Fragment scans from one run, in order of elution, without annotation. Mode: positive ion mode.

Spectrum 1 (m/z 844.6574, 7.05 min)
'184.072' '12'
'786.600' '100'

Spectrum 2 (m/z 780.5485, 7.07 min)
'184.071' '8'
'264.272' '15'
'582.562' '12'
'597.478' '16'
'600.574' '50'
'611.530' '8'
'618.570' '9'
'639.554' '9'
'721.481' '21'
'762.627' '100'

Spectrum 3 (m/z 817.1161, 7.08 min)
'184.073' '100'
'185.075' '28'
'186.076' '38'
'758.577' '11'
'760.577' '19'
'760.607' '12'
'761.575' '15'
'812.614' '36'
'814.613' '11'
'817.117' '10'

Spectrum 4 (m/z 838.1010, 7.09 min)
'125.000' '3'
'184.073' '100'
'185.076' '15'
'186.079' '2'
'834.951' '2'
'838.094' '2'

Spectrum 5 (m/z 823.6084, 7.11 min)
'184.073' '99'
'185.075' '16'
'607.566' '6'
'651.534' '9'
'682.586' '5'
'764.529' '7'
'775.527' '12'
'812.619' '100'
'813.623' '8'
'821.013' '6'

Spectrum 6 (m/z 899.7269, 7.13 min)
'184.073' '9'
'812.619' '100'
'841.645' '2'

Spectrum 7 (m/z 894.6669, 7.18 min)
'184.073' '10'
'601.324' '1'
'616.180' '4'
'762.597' '6'
'763.583' '2'
'763.610' '5'
'811.603' '2'
'836.617' '100'
'838.610' '2'
'894.660' '64'

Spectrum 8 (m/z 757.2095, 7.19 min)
'184.071' '100'
'369.360' '31'
'594.587' '39'
'616.554' '20'
'616.579' '20'
'727.526' '11'

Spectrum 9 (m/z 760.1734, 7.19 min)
'86.097' '1'
'124.999' '3'
'184.073' '100'
'185.075' '5'
'741.620' '2'
'742.646' '1'
'758.204' '1'

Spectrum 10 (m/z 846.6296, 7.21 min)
'184.073' '13'
'663.537' '3'
'763.609' '3'
'787.529' '4'
'788.618' '100'
'846.637' '80'

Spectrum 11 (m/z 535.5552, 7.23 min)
'252.267' '8'
'253.272' '8'
'264.269' '85'
'265.272' '100'
'271.285' '2'
'282.279' '13'
'283.283' '14'
'505.519' '8'
'517.516' '23'
'533.816' '3'

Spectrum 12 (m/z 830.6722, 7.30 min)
'184.072' '18'
'185.077' '1'
'650.616' '1'
'668.604' '2'
'668.626' '3'
'689.603' '2'
'772.623' '58'
'774.588' '2'
'810.601' '2'
'830.672' '100'

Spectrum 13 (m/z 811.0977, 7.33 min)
'184.073' '100'
'605.549' '3'
'627.535' '7'
'628.534' '2'
'751.524' '10'
'752.530' '4'
'788.622' '6'
'793.661' '6'
'809.078' '3'
'811.106' '6'

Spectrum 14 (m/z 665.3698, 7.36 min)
'215.142' '12'
'279.112' '6'
'297.126' '4'
'335.178' '5'
'361.096' '4'
'511.203' '7'
'567.263' '34'
'605.314' '18'
'623.325' '100'
'665.374' '38'

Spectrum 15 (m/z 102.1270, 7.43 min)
'53.007' '1'
'57.072' '2'
'58.068' '2'
'59.900' '1'
'60.047' '74'
'60.082' '27'
'61.068' '3'
'74.096' '2'
'84.083' '1'
'102.128' '100'

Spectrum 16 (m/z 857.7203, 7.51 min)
'184.072' '12'
'674.518' '2'
'797.629' '2'
'798.513' '2'
'798.648' '1'
'799.666' '100'
'821.646' '1'
'857.712' '27'

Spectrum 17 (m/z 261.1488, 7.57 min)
'54.986' '10'
'98.975' '100'
'99.976' '27'
'140.007' '49'
'158.999' '22'
'160.000' '62'
'200.061' '10'
'201.007' '15'
'244.131' '21'
'244.154' '32'

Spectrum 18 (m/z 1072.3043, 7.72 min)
'281.055' '3'
'355.070' '10'
'371.102' '12'
'429.087' '7'
'445.122' '10'
'503.120' '4'
'519.142' '4'
'809.650' '3'
'1037.260' '4'
'1072.314' '100'

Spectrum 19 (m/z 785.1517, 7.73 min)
'57.073' '5'
'184.072' '97'
'186.075' '14'
'507.229' '8'
'622.593' '17'
'643.595' '100'
'644.599' '17'
'644.616' '57'

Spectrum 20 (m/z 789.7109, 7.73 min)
'125.000' '3'
'184.073' '100'
'185.076' '38'
'186.077' '15'
'771.663' '11'
'787.160' '4'

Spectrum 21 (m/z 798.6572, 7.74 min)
'184.073' '29'
'391.283' '3'
'618.608' '3'
'626.585' '7'
'657.569' '2'
'750.570' '16'
'750.611' '4'
'780.670' '6'
'787.664' '100'
'788.660' '2'

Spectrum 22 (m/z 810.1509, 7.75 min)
'146.983' '2'
'184.073' '6'
'586.587' '2'
'626.585' '70'
'627.588' '20'
'750.576' '100'
'751.579' '39'
'807.067' '2'
'810.153' '17'

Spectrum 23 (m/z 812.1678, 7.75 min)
'184.073' '65'
'628.583' '25'
'629.551' '25'
'752.579' '43'
'753.553' '54'
'787.670' '74'
'788.669' '62'
'809.648' '100'
'810.653' '98'
'812.159' '57'

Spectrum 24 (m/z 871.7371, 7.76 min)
'184.073' '14'
'811.657' '2'
'813.686' '100'
'871.735' '24'

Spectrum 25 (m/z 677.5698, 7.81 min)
'59.062' '2'
'558.157' '2'
'579.538' '20'
'616.174' '8'
'617.180' '100'
'617.417' '1'
'619.168' '1'
'677.573' '12'

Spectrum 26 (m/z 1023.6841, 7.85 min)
'199.132' '28'
'632.531' '3'
'633.512' '5'
'744.547' '3'
'745.564' '7'
'835.667' '18'
'836.672' '2'
'1006.640' '3'
'1006.666' '4'
'1023.685' '100'

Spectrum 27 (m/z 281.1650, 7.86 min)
'121.029' '4'
'122.032' '4'
'123.034' '2'
'149.024' '49'
'150.026' '72'
'151.028' '100'
'205.085' '2'
'206.092' '8'
'207.092' '19'
'281.166' '27'

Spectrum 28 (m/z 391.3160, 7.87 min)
'57.073' '2'
'71.087' '3'
'113.133' '3'
'121.029' '2'
'149.024' '100'
'167.034' '14'
'261.147' '3'
'279.159' '9'

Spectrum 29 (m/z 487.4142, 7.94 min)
'165.090' '25'
'189.091' '14'
'191.098' '8'
'203.106' '24'
'427.358' '39'
'429.361' '17'
'429.376' '28'
'429.398' '9'
'445.371' '17'
'487.408' '100'

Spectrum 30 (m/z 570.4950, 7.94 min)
'135.116' '3'
'161.128' '5'
'219.212' '3'
'243.216' '4'
'257.224' '4'
'369.355' '100'
'445.001' '2'
'512.422' '3'
'552.522' '3'
'553.464' '6'

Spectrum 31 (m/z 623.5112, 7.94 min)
'59.063' '5'
'264.269' '14'
'265.270' '12'
'282.283' '7'
'328.091' '3'
'575.617' '5'
'587.609' '5'
'605.605' '100'
'606.628' '9'
'623.506' '34'

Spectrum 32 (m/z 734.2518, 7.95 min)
'184.072' '3'
'369.354' '3'
'557.169' '1'
'593.600' '1'
'616.179' '100'
'638.173' '1'
'674.234' '21'
'717.562' '2'
'734.246' '14'

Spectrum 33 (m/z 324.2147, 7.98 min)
'101.061' '4'
'149.021' '48'
'205.083' '17'
'223.109' '8'
'279.090' '5'
'279.161' '36'
'282.188' '3'
'289.215' '5'
'307.181' '14'
'324.216' '100'

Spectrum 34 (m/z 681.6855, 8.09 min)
'88.114' '2'
'440.200' '2'
'495.265' '5'
'496.272' '12'
'551.329' '3'
'552.332' '13'
'607.379' '2'
'608.391' '21'
'664.456' '100'
'681.686' '5'

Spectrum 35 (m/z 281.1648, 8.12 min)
'121.029' '4'
'122.033' '3'
'123.033' '3'
'149.023' '53'
'150.026' '83'
'151.028' '100'
'205.083' '4'
'206.090' '8'
'207.091' '21'
'281.165' '25'

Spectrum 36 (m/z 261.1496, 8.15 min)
'54.987' '11'
'98.969' '29'
'98.979' '100'
'99.975' '22'
'99.986' '36'
'141.002' '38'
'158.994' '36'
'160.035' '82'
'201.030' '20'
'201.091' '31'

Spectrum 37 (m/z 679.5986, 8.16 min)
'59.062' '100'
'369.349' '7'
'581.544' '22'
'602.579' '18'
'603.585' '19'
'619.180' '9'
'619.201' '9'
'620.589' '9'
'661.577' '8'
'662.506' '8'

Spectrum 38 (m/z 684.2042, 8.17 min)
'221.085' '2'
'281.049' '2'
'341.018' '11'
'355.069' '8'
'369.350' '1'
'429.089' '17'
'616.180' '8'
'638.156' '6'
'643.289' '2'
'684.201' '100'

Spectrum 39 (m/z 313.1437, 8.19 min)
'65.037' '5'
'69.074' '2'
'91.055' '83'
'142.082' '3'
'149.022' '100'
'205.084' '36'
'210.175' '3'
'269.027' '4'
'269.053' '2'
'296.185' '5'

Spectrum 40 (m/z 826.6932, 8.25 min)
'184.073' '20'
'419.350' '4'
'475.412' '2'
'548.490' '5'
'654.614' '12'
'767.605' '2'
'778.608' '22'
'809.619' '3'
'809.647' '2'
'815.701' '100'

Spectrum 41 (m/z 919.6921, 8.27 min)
'654.614' '4'
'778.610' '13'
'837.681' '81'
'919.682' '100'

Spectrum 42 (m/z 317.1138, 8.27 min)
'102.128' '3'
'177.090' '3'
'222.195' '2'
'233.157' '4'
'256.972' '17'
'264.238' '4'
'282.253' '11'
'300.170' '3'
'300.294' '4'
'317.116' '100'

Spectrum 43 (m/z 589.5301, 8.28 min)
'59.063' '19'
'109.103' '1'
'221.118' '11'
'274.261' '1'
'311.254' '1'
'369.341' '20'
'370.354' '43'
'572.471' '3'
'589.522' '100'

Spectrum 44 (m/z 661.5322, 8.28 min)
'59.062' '8'
'301.141' '31'
'311.299' '6'
'312.288' '5'
'369.347' '7'
'383.137' '7'
'579.317' '9'
'593.613' '6'
'644.551' '6'
'661.534' '100'

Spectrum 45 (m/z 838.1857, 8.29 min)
'146.982' '2'
'632.641' '2'
'654.609' '73'
'655.618' '30'
'778.608' '100'
'779.604' '74'
'780.566' '3'
'838.184' '19'

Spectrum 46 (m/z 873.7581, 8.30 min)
'184.073' '17'
'595.493' '2'
'619.587' '1'
'645.613' '3'
'786.601' '37'
'813.539' '8'
'813.608' '3'
'814.513' '3'
'815.704' '100'
'855.575' '1'

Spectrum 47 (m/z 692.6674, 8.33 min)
'59.063' '3'
'301.142' '30'
'302.144' '18'
'413.267' '65'
'414.270' '100'
'415.288' '1'
'593.591' '1'
'616.582' '1'
'692.667' '43'

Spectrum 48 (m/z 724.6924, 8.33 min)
'59.064' '8'
'165.090' '5'
'371.351' '5'
'429.369' '7'
'609.578' '6'
'648.632' '7'
'664.461' '6'
'664.472' '9'
'706.545' '9'
'724.691' '100'

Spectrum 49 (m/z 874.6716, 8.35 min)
'184.071' '2'
'268.977' '1'
'629.484' '1'
'691.593' '1'
'691.618' '1'
'786.628' '1'
'787.603' '13'
'815.596' '12'
'816.721' '1'
'874.665' '100'

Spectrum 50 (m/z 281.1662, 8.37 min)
'121.027' '4'
'122.031' '4'
'123.035' '2'
'149.022' '58'
'150.026' '78'
'151.027' '100'
'205.086' '4'
'206.088' '9'
'207.091' '19'
'281.165' '28'

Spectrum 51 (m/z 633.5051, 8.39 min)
'265.271' '3'
'467.421' '2'
'498.163' '3'
'521.405' '2'
'560.139' '2'
'571.180' '4'
'615.171' '2'
'616.177' '7'
'616.213' '2'
'633.511' '100'

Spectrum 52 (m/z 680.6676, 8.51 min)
'59.062' '17'
'264.269' '1'
'495.268' '3'
'551.330' '5'
'604.601' '5'
'607.391' '7'
'622.612' '2'
'662.642' '1'
'663.453' '24'
'680.666' '100'

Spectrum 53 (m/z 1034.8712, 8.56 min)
'413.267' '12'
'644.404' '1'
'644.596' '100'
'1017.799' '2'
'1017.838' '1'
'1034.874' '74'

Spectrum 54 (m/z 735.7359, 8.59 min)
'88.112' '18'
'184.078' '5'
'264.263' '3'
'630.614' '11'
'630.631' '3'
'630.641' '5'
'648.631' '10'
'700.598' '3'
'727.584' '5'
'735.734' '100'

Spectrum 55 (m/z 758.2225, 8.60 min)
'147.065' '1'
'184.071' '4'
'221.083' '3'
'281.050' '14'
'341.018' '6'
'355.067' '5'
'415.034' '5'
'429.087' '9'
'503.106' '13'
'758.223' '100'

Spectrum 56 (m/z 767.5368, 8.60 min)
'88.111' '2'
'184.067' '2'
'493.400' '1'
'494.404' '1'
'523.371' '1'
'578.526' '1'
'582.549' '2'
'685.435' '1'
'732.578' '1'
'767.544' '100'

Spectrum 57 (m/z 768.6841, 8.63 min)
'88.112' '10'
'282.279' '18'
'283.285' '2'
'310.310' '4'
'389.306' '16'
'579.522' '6'
'579.544' '7'
'627.527' '5'
'627.566' '5'
'768.684' '100'

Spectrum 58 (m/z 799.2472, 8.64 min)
'59.063' '6'
'149.023' '8'
'184.073' '3'
'279.160' '3'
'391.288' '24'
'392.284' '24'
'521.479' '3'
'737.448' '8'
'739.035' '4'
'799.255' '100'

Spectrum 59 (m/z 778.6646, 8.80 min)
'221.049' '7'
'237.041' '3'
'473.329' '12'
'489.327' '3'
'637.561' '4'
'725.614' '5'
'743.617' '48'
'761.622' '3'
'761.648' '6'
'778.659' '100'

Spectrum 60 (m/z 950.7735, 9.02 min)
'301.141' '4'
'504.377' '1'
'672.551' '1'
'672.627' '100'
'915.721' '2'
'933.685' '1'
'933.732' '1'
'933.758' '2'
'950.765' '92'

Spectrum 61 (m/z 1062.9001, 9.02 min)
'282.280' '7'
'308.290' '3'
'310.310' '19'
'311.314' '8'
'413.262' '7'
'637.559' '12'
'638.560' '21'
'666.594' '12'
'672.627' '69'
'1045.843' '100'

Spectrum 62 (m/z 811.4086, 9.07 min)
'184.073' '13'
'185.075' '2'
'709.374' '29'
'752.529' '1'
'794.556' '1'
'809.013' '1'
'811.407' '100'

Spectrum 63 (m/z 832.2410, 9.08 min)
'184.072' '2'
'221.085' '3'
'281.052' '5'
'355.072' '16'
'429.092' '3'
'503.110' '3'
'649.504' '2'
'649.527' '2'
'773.513' '3'
'832.240' '100'

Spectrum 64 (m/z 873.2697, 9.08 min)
'59.063' '6'
'184.072' '3'
'268.976' '3'
'771.273' '3'
'786.603' '22'
'786.655' '2'
'813.346' '1'
'813.413' '1'
'813.495' '1'
'873.267' '100'

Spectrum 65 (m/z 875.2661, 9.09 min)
'59.062' '4'
'184.072' '25'
'185.075' '2'
'787.626' '1'
'788.616' '9'
'814.270' '1'
'815.257' '1'
'815.458' '2'
'824.489' '2'
'875.266' '100'

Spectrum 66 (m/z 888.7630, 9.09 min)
'261.223' '3'
'573.490' '6'
'575.503' '8'
'589.484' '3'
'597.489' '13'
'599.503' '3'
'787.611' '5'
'835.711' '3'
'853.731' '99'
'888.756' '100'

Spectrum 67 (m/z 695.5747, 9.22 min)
'147.115' '1'
'161.131' '1'
'327.237' '5'
'369.351' '34'
'408.258' '1'
'579.533' '2'
'580.538' '95'
'678.516' '1'
'695.575' '100'

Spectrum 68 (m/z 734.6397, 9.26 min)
'88.113' '3'
'184.070' '4'
'365.211' '5'
'366.215' '4'
'367.325' '2'
'369.350' '20'
'616.179' '12'
'671.581' '4'
'674.243' '2'
'734.643' '100'

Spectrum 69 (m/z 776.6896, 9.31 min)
'88.113' '9'
'119.027' '8'
'360.352' '10'
'640.627' '100'
'658.637' '4'
'675.663' '24'
'680.624' '4'
'716.459' '4'
'759.732' '11'
'776.686' '97'

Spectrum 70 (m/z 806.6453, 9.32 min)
'105.028' '2'
'149.019' '2'
'184.073' '27'
'343.259' '17'
'414.267' '3'
'415.268' '3'
'422.323' '5'
'575.501' '4'
'702.604' '100'
'806.655' '45'

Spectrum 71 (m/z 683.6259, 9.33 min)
'367.336' '3'
'368.340' '4'
'369.350' '12'
'370.354' '18'
'648.581' '7'
'683.631' '100'

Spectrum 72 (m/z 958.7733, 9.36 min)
'301.141' '27'
'663.454' '2'
'679.619' '1'
'680.622' '100'
'958.776' '51'

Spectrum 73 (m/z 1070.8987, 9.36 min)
'184.075' '1'
'411.972' '1'
'413.266' '75'
'414.269' '1'
'663.460' '2'
'680.479' '1'
'680.621' '81'
'761.537' '2'
'1070.894' '100'

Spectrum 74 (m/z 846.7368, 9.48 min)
'184.071' '2'
'542.491' '3'
'590.488' '1'
'744.635' '1'
'758.561' '1'
'759.574' '15'
'788.603' '2'
'828.736' '1'
'828.772' '1'
'846.724' '100'

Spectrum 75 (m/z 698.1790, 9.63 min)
'498.157' '2'
'521.133' '11'
'579.142' '2'
'593.171' '1'
'594.172' '20'
'638.157' '100'
'656.173' '12'
'698.180' '58'

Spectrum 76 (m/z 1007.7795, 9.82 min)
'59.062' '2'
'347.191' '1'
'429.375' '1'
'925.712' '7'
'947.709' '19'
'949.714' '16'
'954.587' '1'
'963.694' '2'
'990.857' '11'
'1007.772' '100'

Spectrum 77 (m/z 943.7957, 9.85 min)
'337.274' '13'
'597.490' '28'
'598.492' '48'
'621.489' '45'
'622.494' '83'
'623.504' '58'
'624.508' '100'
'646.491' '17'
'648.507' '14'
'926.733' '64'

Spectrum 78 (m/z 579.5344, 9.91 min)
'301.141' '100'
'579.531' '11'

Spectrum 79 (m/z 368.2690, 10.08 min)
'88.113' '100'
'89.115' '49'
'90.121' '6'
'102.093' '2'
'166.981' '1'
'199.966' '3'
'323.316' '4'
'333.259' '3'
'351.203' '3'
'368.268' '57'

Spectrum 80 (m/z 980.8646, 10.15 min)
'102.128' '11'
'429.373' '1'
'430.382' '1'
'445.360' '1'
'921.719' '1'
'945.807' '2'
'945.837' '1'
'975.748' '1'
'977.700' '1'
'980.855' '100'

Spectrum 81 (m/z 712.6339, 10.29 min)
'147.114' '2'
'175.147' '2'
'243.209' '2'
'257.226' '3'
'271.242' '2'
'285.257' '5'
'367.336' '100'
'369.353' '18'
'428.369' '6'
'695.577' '3'

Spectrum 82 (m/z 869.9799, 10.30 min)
'184.072' '13'
'575.521' '10'
'588.587' '5'
'598.487' '7'
'782.567' '100'
'804.477' '5'
'811.595' '19'
'811.620' '10'
'811.695' '6'
'855.741' '11'

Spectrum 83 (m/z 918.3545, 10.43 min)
'611.932' '4'
'612.884' '35'
'613.889' '100'
'614.898' '35'
'615.518' '3'
'615.892' '7'
'915.418' '5'
'918.349' '100'

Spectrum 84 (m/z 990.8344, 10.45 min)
'88.113' '72'
'89.116' '16'
'905.739' '43'
'905.769' '30'
'908.779' '16'
'930.732' '15'
'930.768' '19'
'931.706' '16'
'973.784' '11'
'990.846' '100'

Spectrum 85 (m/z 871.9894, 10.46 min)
'573.497' '21'
'575.481' '36'
'575.519' '26'
'577.517' '21'
'598.502' '50'
'599.508' '56'
'600.507' '27'
'601.526' '24'
'784.597' '100'
'854.761' '22'

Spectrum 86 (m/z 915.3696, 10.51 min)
'608.864' '1'
'609.869' '15'
'610.873' '95'
'611.880' '100'
'612.886' '74'
'613.893' '35'
'614.894' '5'
'912.406' '4'

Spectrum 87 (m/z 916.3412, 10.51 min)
'609.867' '1'
'609.927' '1'
'610.874' '12'
'611.879' '62'
'612.886' '60'
'613.892' '36'
'614.896' '6'
'913.409' '2'
'916.340' '100'

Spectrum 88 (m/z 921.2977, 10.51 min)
'611.877' '1'
'612.882' '1'
'613.891' '2'
'614.895' '7'
'615.898' '11'
'616.901' '10'
'633.862' '1'
'918.371' '1'
'921.302' '100'

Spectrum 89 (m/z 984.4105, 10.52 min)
'88.113' '8'
'102.128' '4'
'984.402' '100'

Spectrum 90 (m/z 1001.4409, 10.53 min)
'102.128' '13'
'654.556' '1'
'655.567' '3'
'656.557' '1'
'679.554' '1'
'700.537' '1'
'919.290' '2'
'966.691' '1'
'984.812' '3'
'1001.435' '100'

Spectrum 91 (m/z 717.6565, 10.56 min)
'147.117' '2'
'161.132' '2'
'162.134' '2'
'234.229' '2'
'244.213' '2'
'369.351' '31'
'370.355' '89'
'371.359' '100'
'372.362' '40'
'700.602' '6'

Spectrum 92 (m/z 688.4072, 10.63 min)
'279.152' '4'
'309.244' '4'
'367.323' '7'
'367.354' '7'
'369.350' '100'
'369.377' '10'
'392.299' '8'
'671.397' '6'
'671.504' '14'
'671.577' '5'

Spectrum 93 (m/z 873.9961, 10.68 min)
'551.504' '30'
'575.505' '47'
'576.508' '100'
'577.521' '25'
'599.506' '48'
'600.503' '70'
'601.519' '25'
'786.590' '26'
'856.730' '24'
'856.766' '27'

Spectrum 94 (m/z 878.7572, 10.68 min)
'576.508' '21'
'577.517' '54'
'578.523' '96'
'579.526' '100'
'580.538' '18'
'581.543' '19'
'603.536' '23'
'604.539' '72'
'605.542' '85'
'861.780' '11'

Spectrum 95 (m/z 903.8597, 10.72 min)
'576.507' '15'
'578.522' '12'
'601.520' '33'
'602.523' '60'
'603.535' '62'
'604.538' '100'
'605.551' '32'
'606.553' '58'
'630.555' '26'
'886.796' '24'

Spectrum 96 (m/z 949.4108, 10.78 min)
'301.140' '8'
'603.533' '2'
'612.894' '10'
'613.887' '6'
'643.934' '1'
'644.944' '22'
'645.945' '7'
'645.969' '2'
'671.573' '2'
'949.400' '100'

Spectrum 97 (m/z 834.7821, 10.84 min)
'184.073' '18'
'535.501' '6'
'537.523' '100'
'561.525' '62'
'563.544' '12'
'565.553' '4'
'575.507' '21'
'774.578' '14'
'817.772' '13'
'834.793' '88'

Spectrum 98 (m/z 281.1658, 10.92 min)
'121.030' '3'
'122.032' '3'
'123.033' '3'
'149.023' '58'
'150.027' '84'
'151.029' '100'
'205.086' '3'
'206.090' '9'
'207.092' '19'
'281.167' '22'

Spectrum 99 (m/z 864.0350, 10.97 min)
'563.537' '52'
'564.543' '100'
'565.556' '3'
'566.557' '6'
'589.553' '4'
'590.560' '10'
'592.575' '2'
'603.538' '5'
'604.539' '14'
'846.798' '16'

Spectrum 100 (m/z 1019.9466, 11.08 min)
'369.350' '39'
'560.422' '2'
'653.539' '2'
'737.702' '2'
'787.618' '2'
'827.647' '2'
'913.819' '2'
'937.820' '91'
'961.824' '1'
'1019.948' '100'

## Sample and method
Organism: Mus musculus
Study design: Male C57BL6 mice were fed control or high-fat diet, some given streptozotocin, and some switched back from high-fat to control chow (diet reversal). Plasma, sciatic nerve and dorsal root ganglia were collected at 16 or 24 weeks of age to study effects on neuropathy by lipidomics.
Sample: material: plasma; strain: C57BL/6; treatment: high-fat diet plus streptozotocin; time: 24 weeks of age
Dataset: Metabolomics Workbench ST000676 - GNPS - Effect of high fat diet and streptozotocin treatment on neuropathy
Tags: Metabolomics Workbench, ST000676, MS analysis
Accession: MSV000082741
